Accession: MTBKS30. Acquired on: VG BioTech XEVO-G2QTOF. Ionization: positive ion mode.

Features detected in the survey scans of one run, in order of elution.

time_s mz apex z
254 158.002 6.5e2 -
254 169.977 4.8e2 -
254 630.201 1.6e3 -
254 551.103 1.5e3 -
254 450.114 1.2e3 -
255 414.236 7.1e2 -
255 545.200 1.1e3 1
255 625.160 7.5e2 -
255 435.163 1.1e3 -
255 620.253 1.1e3 -
255 631.201 6.1e2 -
255 509.177 5.2e2 -
255 653.236 4.8e2 -
255 634.230 5.8e2 -
255 631.208 6.7e2 -
255 705.232 1.2e3 -
255 177.053 5.8e2 -
255 527.192 1.6e3 1
256 632.212 7.6e2 -
256 697.215 5.9e2 -
256 313.128 1.4e3 -
256 631.216 5.7e2 -
256 158.004 4.8e2 -
256 177.056 6.4e2 -
256 371.207 7.1e2 -
256 163.039 5.3e2 -
256 210.155 6.0e2 -
256 172.136 5.4e2 -
257 411.155 6.5e2 -
257 705.253 5.6e2 -
257 636.241 8.2e2 -
257 483.202 5.7e2 -
257 527.196 5.1e2 -
257 177.055 6.1e2 -
257 147.044 5.0e2 -
257 501.210 6.5e2 -
257 547.214 6.8e2 -
258 511.193 9.3e2 1
258 449.104 1.4e3 -
258 629.178 1.3e3 -
